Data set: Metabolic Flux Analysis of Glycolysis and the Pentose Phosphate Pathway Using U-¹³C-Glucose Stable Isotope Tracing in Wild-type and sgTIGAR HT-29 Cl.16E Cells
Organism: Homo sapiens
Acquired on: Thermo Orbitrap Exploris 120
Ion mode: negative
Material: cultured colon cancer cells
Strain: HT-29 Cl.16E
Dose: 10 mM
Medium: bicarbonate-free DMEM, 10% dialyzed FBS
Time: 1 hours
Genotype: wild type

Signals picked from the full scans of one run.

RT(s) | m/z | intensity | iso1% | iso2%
264 | 486.0066 | 1.9e5 | - | -
264 | 201.0577 | 1.8e5 | - | -
265 | 873.9849 | 9.1e5 | - | -
265 | 328.0449 | 5.4e5 | - | -
265 | 99.0063 | 4.6e5 | - | -
265 | 575.0574 | 3.5e5 | - | -
265 | 320.9969 | 3.3e5 | - | -
265 | 860.9949 | 2.7e5 | - | -
265 | 493.0544 | 2.3e5 | - | -
265 | 124.0074 | 2.3e5 | - | -
265 | 247.0451 | 4.1e5 | - | -
265 | 1037.9899 | 3.7e5 | - | -
265 | 149.0455 | 3.2e5 | - | -
265 | 792.4835 | 3.7e5 | - | -
265 | 611.0406 | 2.0e5 | - | -
266 | 365.0314 | 4.7e5 | - | -
266 | 902.0660 | 3.9e5 | - | -
266 | 668.9762 | 3.1e5 | - | -
266 | 203.0231 | 2.9e5 | - | -
266 | 492.0509 | 1.2e6 | - | -
266 | 574.0539 | 1.1e6 | - | -
266 | 738.0601 | 8.9e5 | - | -
266 | 891.0250 | 3.4e5 | - | -
266 | 850.0230 | 2.9e5 | - | -
266 | 641.0905 | 2.7e5 | - | -
266 | 820.0632 | 5.3e5 | - | -
266 | 780.5022 | 4.4e5 | - | -
266 | 997.4905 | 3.4e5 | - | -
266 | 874.4859 | 3.3e5 | 69 | -
266 | 984.0688 | 2.5e5 | - | -
266 | 656.0570 | 9.2e5 | - | -
266 | 1008.9696 | 6.8e5 | 31 | -
266 | 100.0404 | 3.3e5 | - | -
266 | 1003.0510 | 2.5e5 | - | -
267 | 249.0163 | 5.7e5 | - | -
267 | 568.0094 | 3.7e5 | - | -
267 | 1000.9822 | 2.5e5 | - | -
267 | 886.4668 | 2.4e5 | - | -
267 | 754.9735 | 3.5e5 | - | -
267 | 134.0472 | 3.0e5 | - | -
267 | 920.5476 | 1.9e5 | - | -
267 | 791.9817 | 6.2e5 | - | -
267 | 750.9801 | 5.3e5 | - | -
267 | 918.9792 | 3.5e5 | - | -
267 | 979.9486 | 2.9e5 | - | -
267 | 1009.4704 | 2.8e5 | 76 | -
267 | 800.0157 | 2.0e5 | - | -
267 | 813.0152 | 1.2e6 | 22 | 9
267 | 926.9667 | 7.3e5 | 26 | -
267 | 915.4874 | 3.7e5 | - | -
267 | 116.0717 | 2.8e5 | - | -
267 | 796.9585 | 2.2e5 | - | -
267 | 651.0082 | 1.8e5 | - | -
267 | 896.0218 | 1.8e5 | - | -
267 | 714.9559 | 1.8e5 | - | -
267 | 758.9674 | 1.8e5 | - | -
268 | 305.0119 | 4.3e5 | - | -
268 | 840.9701 | 1.8e5 | - | -
268 | 143.9914 | 1.4e6 | - | -
268 | 390.0006 | 6.7e5 | - | -
268 | 718.0132 | 4.1e5 | - | -
268 | 967.9683 | 4.0e5 | 37 | -
268 | 836.9763 | 2.9e5 | - | -
268 | 856.9442 | 2.6e5 | - | -
268 | 614.9859 | 2.5e5 | - | -
268 | 938.9474 | 1.8e5 | - | -
268 | 885.9653 | 4.9e5 | 34 | -
268 | 223.0277 | 4.2e5 | - | -
268 | 74.0247 | 3.8e5 | - | -
268 | 387.0103 | 3.7e5 | - | -
268 | 1020.9501 | 2.5e5 | - | -
269 | 554.0068 | 6.3e5 | - | -
269 | 803.9623 | 3.8e5 | - | -
269 | 927.4686 | 2.0e5 | - | -
269 | 897.9459 | 1.9e5 | - | -
269 | 844.9639 | 5.2e5 | - | -
269 | 680.9574 | 2.1e5 | - | -
269 | 852.9506 | 1.9e5 | - | -
269 | 225.9945 | 7.1e5 | - | -
269 | 709.9784 | 5.1e5 | - | -
269 | 778.9922 | 3.9e5 | - | -
269 | 1032.9303 | 2.4e5 | - | -
269 | 164.0387 | 1.4e6 | - | -
269 | 762.9607 | 3.8e5 | - | -
269 | 696.9889 | 2.9e5 | - | -
269 | 161.0455 | 2.6e5 | - | -
269 | 751.4814 | 2.3e5 | - | -
269 | 934.9540 | 2.0e5 | - | -
270 | 201.0255 | 1.3e6 | - | -
270 | 114.0561 | 4.3e5 | - | -
270 | 672.9705 | 3.5e5 | 31 | -
270 | 443.1406 | 2.0e5 | - | -
271 | 156.0278 | 1.4e6 | - | -
271 | 112.0517 | 5.3e5 | - | -
271 | 76.0309 | 2.6e5 | - | -
271 | 141.0223 | 2.0e5 | - | -
271 | 335.1476 | 1.9e5 | - | -
271 | 88.0404 | 1.4e6 | - | -
271 | 566.0432 | 1.2e6 | 19 | 10
271 | 648.0463 | 9.7e5 | 21 | 10
271 | 730.0494 | 5.6e5 | 22 | 18
271 | 754.0106 | 4.0e5 | 27 | -
271 | 836.0136 | 3.0e5 | 25 | -
271 | 812.0524 | 2.7e5 | - | -
271 | 918.0165 | 2.3e5 | - | -
272 | 484.0401 | 1.4e6 | 17 | 11
272 | 119.0170 | 1.1e6 | - | -
272 | 238.0309 | 1.0e6 | 7 | 8
272 | 672.0076 | 5.0e5 | 16 | -
272 | 590.0045 | 3.2e5 | - | -
272 | 334.0497 | 2.1e5 | - | -
272 | 416.0527 | 1.9e5 | - | -
272 | 173.0449 | 1.8e5 | - | -
272 | 165.0404 | 1.0e6 | - | -
272 | 769.0215 | 2.8e5 | - | -
272 | 524.0325 | 1.7e5 | - | -
272 | 196.9943 | 7.5e5 | - | -
272 | 128.0353 | 6.1e5 | - | -
272 | 261.0527 | 4.9e5 | 14 | -
272 | 663.0571 | 4.3e5 | 23 | 16
272 | 581.0539 | 4.3e5 | 22 | 13
272 | 134.0472 | 3.1e5 | - | -
272 | 678.0680 | 2.9e5 | - | -
272 | 687.0183 | 2.7e5 | 21 | -
272 | 253.0418 | 2.6e5 | - | -
272 | 745.0604 | 2.0e5 | - | -
272 | 851.0243 | 1.9e5 | - | -
272 | 221.0307 | 1.2e6 | 9 | -
272 | 417.0479 | 5.8e5 | 12 | 20
272 | 335.0450 | 5.6e5 | 12 | 13
272 | 499.0509 | 4.9e5 | - | -
272 | 158.0345 | 3.4e5 | - | -
272 | 157.0312 | 2.7e5 | - | -
272 | 292.0650 | 1.8e5 | - | -
273 | 159.0023 | 1.7e6 | - | -
273 | 215.0650 | 1.6e6 | 7 | 7
273 | 185.0544 | 1.3e6 | 5 | 11
273 | 203.0285 | 1.3e6 | - | -
273 | 146.9660 | 1.2e6 | - | -
273 | 173.0179 | 3.1e5 | - | -
273 | 280.0286 | 2.9e5 | - | -
273 | 229.0806 | 2.6e5 | - | -
273 | 259.0911 | 2.2e5 | - | -
273 | 101.0244 | 2.1e5 | - | -
273 | 596.0645 | 2.0e5 | - | -
273 | 85.0295 | 2.0e5 | - | -
273 | 290.0882 | 1.8e5 | 32 | -
273 | 165.0404 | 1.6e6 | - | -
273 | 251.0762 | 1.1e6 | 10 | 8
273 | 154.9474 | 7.8e5 | - | -
273 | 172.9579 | 6.2e5 | - | -
273 | 178.9837 | 5.6e5 | - | -
273 | 573.1153 | 5.3e5 | 26 | 19
273 | 176.0441 | 3.3e5 | - | -
273 | 298.1296 | 2.5e5 | - | -
273 | 129.0194 | 1.9e5 | - | -
273 | 170.0435 | 1.2e6 | - | -
273 | 137.0356 | 4.8e5 | - | -
273 | 152.9958 | 4.4e5 | - | -
273 | 251.0633 | 4.2e5 | - | -
273 | 652.0912 | 2.1e5 | - | -
273 | 236.0653 | 2.1e5 | - | -
273 | 201.0711 | 1.4e6 | - | -
273 | 135.0299 | 9.3e5 | - | -
273 | 145.0573 | 4.6e5 | - | -
273 | 293.0044 | 4.5e5 | - | -
273 | 177.0404 | 4.1e5 | - | -
273 | 413.0943 | 3.4e5 | - | -
273 | 406.0821 | 3.0e5 | - | -
273 | 145.0561 | 2.3e5 | - | -
273 | 298.1022 | 2.3e5 | - | -
273 | 92.0345 | 2.0e5 | - | -
273 | 324.0789 | 1.9e5 | - | -
273 | 734.0943 | 1.9e5 | - | -
273 | 510.0670 | 1.9e5 | - | -
273 | 243.0731 | 1.9e5 | - | -
273 | 155.0592 | 1.9e5 | - | -
273 | 346.0608 | 1.8e5 | - | -
274 | 487.1780 | 9.8e5 | 22 | -
274 | 363.1021 | 6.2e5 | - | -
274 | 499.2183 | 5.7e5 | - | -
274 | 257.0755 | 5.7e5 | - | -
274 | 332.0898 | 5.3e5 | - | -
274 | 329.0870 | 4.4e5 | - | -
274 | 295.1023 | 4.2e5 | - | -
274 | 231.0368 | 4.1e5 | - | -
274 | 83.0251 | 3.4e5 | - | -
274 | 570.0880 | 3.0e5 | - | -
274 | 269.0878 | 2.7e5 | - | -
274 | 488.0853 | 2.5e5 | - | -
274 | 428.0639 | 2.5e5 | - | -
274 | 333.0918 | 2.4e5 | - | -
274 | 228.0683 | 7.6e5 | 18 | -
274 | 212.0289 | 6.0e5 | - | -
274 | 303.0810 | 4.0e5 | - | -
274 | 149.0751 | 1.9e5 | - | -
274 | 78.2786 | 1.8e5 | - | -
274 | 492.1300 | 1.8e5 | - | -
274 | 203.0866 | 1.3e6 | - | -
274 | 129.0387 | 4.0e5 | - | -
274 | 738.1394 | 2.1e5 | - | -
274 | 642.1282 | 1.8e5 | - | -
274 | 379.0523 | 1.8e5 | - | -
275 | 309.0681 | 7.0e5 | - | -
275 | 168.9894 | 3.2e5 | - | -
275 | 317.1262 | 2.7e5 | - | -
275 | 98.0248 | 2.3e5 | - | -
275 | 395.1159 | 1.7e6 | - | -
275 | 477.1190 | 1.1e6 | - | -
275 | 559.1221 | 6.7e5 | - | -
275 | 125.0357 | 6.1e5 | - | -
275 | 727.1732 | 5.5e5 | 31 | -
275 | 499.1010 | 4.7e5 | - | -
275 | 417.0979 | 4.4e5 | - | -
275 | 817.2666 | 4.3e5 | - | -
275 | 357.0768 | 3.0e5 | - | -
275 | 99.0564 | 2.3e5 | - | -
275 | 130.0421 | 2.0e5 | - | -
275 | 229.0716 | 1.9e5 | - | -
275 | 481.1640 | 1.9e6 | 17 | 11
275 | 314.1102 | 1.3e6 | - | -
275 | 146.0590 | 1.1e6 | - | -
275 | 563.1671 | 1.1e6 | 24 | 11
275 | 101.0720 | 9.2e5 | 9 | -
275 | 649.2150 | 7.2e5 | 27 | -
275 | 731.2179 | 6.3e5 | 36 | -
275 | 813.2215 | 3.6e5 | 46 | -
275 | 149.0753 | 2.6e5 | - | -
275 | 895.2237 | 2.5e5 | - | -
275 | 205.0175 | 2.3e5 | - | -
275 | 503.1461 | 2.2e5 | - | -
275 | 753.2000 | 1.8e5 | - | -
275 | 645.1701 | 9.8e5 | 18 | 12
275 | 84.0455 | 7.5e5 | - | -
275 | 335.0950 | 4.3e5 | - | -
275 | 203.0822 | 4.1e5 | - | -
275 | 82.0298 | 3.0e5 | - | -
275 | 585.1490 | 2.7e5 | - | -
275 | 899.2687 | 2.2e5 | 69 | -
276 | 203.0205 | 7.1e5 | - | -
276 | 331.0500 | 6.8e5 | 14 | -
276 | 809.1763 | 4.1e5 | - | -
276 | 667.1519 | 3.4e5 | - | -
276 | 396.1193 | 2.4e5 | - | -
276 | 478.1223 | 2.0e5 | - | -
276 | 749.1549 | 1.7e5 | - | -
276 | 249.0468 | 8.3e5 | - | -
276 | 641.1253 | 5.6e5 | - | -
276 | 473.0741 | 4.9e5 | 24 | -
276 | 130.0874 | 4.3e5 | - | -
276 | 663.1072 | 2.5e5 | - | -
276 | 581.1041 | 3.9e5 | - | -
276 | 229.0718 | 1.8e5 | - | -
276 | 495.0561 | 5.3e5 | 18 | -
276 | 723.1283 | 4.4e5 | 28 | 15
276 | 829.0926 | 2.9e5 | - | -
276 | 719.0833 | 2.7e5 | 36 | -
276 | 805.1313 | 2.0e5 | - | -
276 | 747.0897 | 1.9e5 | - | -
277 | 413.0530 | 8.5e5 | 11 | -
277 | 391.0710 | 6.8e5 | 19 | -
277 | 555.0772 | 5.3e5 | 28 | -
277 | 577.0592 | 4.7e5 | - | -
277 | 743.0447 | 3.6e5 | 25 | -
277 | 637.0803 | 3.2e5 | 25 | -
277 | 659.0622 | 2.1e5 | - | -
277 | 683.0231 | 2.1e5 | - | -
277 | 85.0043 | 5.3e5 | - | -
277 | 661.0415 | 2.1e5 | - | -
277 | 154.9474 | 4.7e5 | - | -
277 | 825.0479 | 2.6e5 | 29 | -
277 | 196.9943 | 2.4e5 | - | -
277 | 73.0295 | 1.8e5 | - | -
277 | 765.0265 | 1.8e5 | - | -
278 | 633.0354 | 6.5e5 | 17 | -
278 | 260.0234 | 2.5e5 | - | -
278 | 143.9915 | 5.1e5 | - | -
278 | 116.9725 | 3.2e5 | - | -
278 | 201.0255 | 1.2e6 | - | -
278 | 410.9873 | 4.3e5 | - | -
278 | 509.0217 | 2.7e5 | 13 | -
278 | 715.0385 | 2.2e5 | - | -
279 | 469.0292 | 1.2e6 | 15 | -
279 | 656.9966 | 6.4e5 | 17 | -
279 | 427.0186 | 2.2e5 | - | -
279 | 672.9705 | 2.0e5 | - | -
279 | 194.9058 | 2.0e5 | - | -
279 | 903.0054 | 1.9e5 | 22 | -
279 | 551.0324 | 9.7e5 | 18 | -
279 | 574.9935 | 5.4e5 | 15 | -
279 | 738.9998 | 4.6e5 | 23 | 8
279 | 492.9905 | 3.6e5 | - | -
279 | 821.0029 | 3.0e5 | 27 | -
279 | 345.0155 | 2.7e5 | - | -
279 | 116.9286 | 5.8e5 | - | -
279 | 154.9474 | 5.4e5 | - | -
280 | 172.9579 | 3.5e5 | - | -
280 | 141.0206 | 1.9e5 | - | -
280 | 135.0299 | 9.8e5 | - | -
280 | 128.0354 | 7.0e5 | - | -
280 | 137.0357 | 7.0e5 | - | -
280 | 322.1133 | 5.2e5 | 11 | -
280 | 563.0113 | 3.9e5 | 20 | -
280 | 286.1021 | 3.0e5 | - | -
280 | 644.1291 | 2.8e5 | - | -
280 | 176.0441 | 2.7e5 | - | -
280 | 645.0142 | 2.4e5 | - | -
280 | 832.0965 | 2.1e5 | - | -
280 | 129.0194 | 2.1e5 | - | -
280 | 378.1518 | 2.0e5 | - | -
280 | 177.0405 | 1.9e5 | - | -
280 | 155.0656 | 1.2e6 | 8 | -
280 | 93.0458 | 4.3e5 | - | -
280 | 136.0517 | 3.4e5 | - | -
280 | 234.9989 | 3.1e5 | - | -
280 | 295.1024 | 2.3e5 | - | -
280 | 110.0724 | 2.3e5 | - | -
281 | 562.1259 | 5.2e5 | - | -
281 | 481.0081 | 4.9e5 | 17 | -
281 | 399.0050 | 2.8e5 | - | -
281 | 189.0128 | 7.8e5 | - | -
281 | 480.1228 | 7.1e5 | 14 | -
281 | 137.0357 | 5.5e5 | - | -
281 | 198.0132 | 4.3e5 | - | -
281 | 153.0282 | 4.2e5 | - | -
281 | 75.0088 | 3.9e5 | - | -
281 | 634.1581 | 2.4e5 | - | -
281 | 402.1647 | 2.1e5 | - | -
281 | 331.1137 | 2.1e5 | - | -
281 | 377.0554 | 1.8e5 | - | -
281 | 166.0438 | 1.8e5 | - | -
281 | 213.0493 | 1.3e6 | 8 | -
281 | 89.0244 | 9.7e5 | - | -
281 | 171.0064 | 7.2e5 | - | -
281 | 152.9958 | 5.5e5 | - | -
281 | 319.0912 | 4.0e5 | - | -
281 | 209.1547 | 2.8e5 | - | -
281 | 155.0592 | 2.3e5 | - | -
281 | 155.0462 | 2.2e5 | - | -
281 | 96.0091 | 2.1e5 | - | -
281 | 473.1624 | 2.1e5 | - | -
281 | 267.0711 | 1.9e5 | - | -
281 | 552.1554 | 1.8e5 | - | -
281 | 243.0769 | 1.8e5 | - | -
282 | 398.1197 | 1.6e6 | 16 | -
282 | 72.0091 | 1.4e6 | - | -
282 | 388.1490 | 1.3e6 | 17 | -
282 | 70.0299 | 8.2e5 | - | -
282 | 573.2195 | 7.3e5 | 19 | -
282 | 76.0313 | 5.9e5 | - | -
282 | 78.9590 | 5.3e5 | - | -
282 | 170.0572 | 5.0e5 | - | -
282 | 106.0419 | 3.7e5 | - | -
282 | 71.0251 | 3.7e5 | - | -
282 | 253.0095 | 2.7e5 | - | -
282 | 324.0829 | 2.1e5 | - | -
282 | 819.2290 | 2.1e5 | - | -
282 | 435.5701 | 2.1e5 | - | -
282 | 288.0919 | 2.1e5 | - | -
282 | 134.0563 | 2.1e5 | - | -
282 | 132.0433 | 1.8e5 | - | -
282 | 95.0251 | 1.6e6 | 6 | -
282 | 184.0591 | 9.0e5 | - | -
282 | 737.2259 | 5.9e5 | 23 | -
282 | 655.2226 | 4.5e5 | 34 | -
282 | 168.0431 | 3.7e5 | - | -
282 | 784.1500 | 3.4e5 | 39 | -
282 | 111.0200 | 2.5e5 | - | -
282 | 428.2150 | 2.3e5 | - | -
282 | 164.0387 | 1.9e5 | - | -
282 | 292.0722 | 1.8e5 | - | -
282 | 424.5791 | 1.8e6 | 31 | -
282 | 245.0755 | 9.8e5 | 10 | -
282 | 112.0517 | 5.9e5 | - | -
282 | 84.0455 | 5.5e5 | - | -
282 | 240.0602 | 3.1e5 | - | -
282 | 120.0316 | 2.6e5 | - | -
282 | 259.0678 | 2.0e5 | - | -
282 | 197.0220 | 2.0e5 | - | -
282 | 253.2173 | 1.8e5 | - | -
282 | 261.0808 | 1.5e6 | - | -
282 | 201.0493 | 2.1e5 | - | -
282 | 257.0432 | 1.9e5 | - | -
283 | 228.0642 | 5.9e5 | - | -
283 | 359.1588 | 3.0e5 | - | -
283 | 284.0968 | 2.8e5 | - | -
283 | 232.0570 | 2.6e5 | - | -
283 | 364.1483 | 2.5e5 | - | -
283 | 229.0805 | 2.5e5 | - | -
283 | 292.0651 | 1.9e5 | - | -
283 | 144.0279 | 4.0e5 | - | -
283 | 237.0800 | 2.4e5 | - | -
283 | 203.0822 | 2.2e5 | - | -
283 | 425.5821 | 1.8e5 | 51 | -
283 | 525.1441 | 1.8e5 | - | -
283 | 122.0724 | 3.0e5 | - | -
283 | 93.0458 | 2.8e5 | - | -
283 | 341.1089 | 2.7e5 | - | -
283 | 298.0310 | 1.9e5 | - | -
284 | 446.1515 | 8.9e5 | 20 | 7
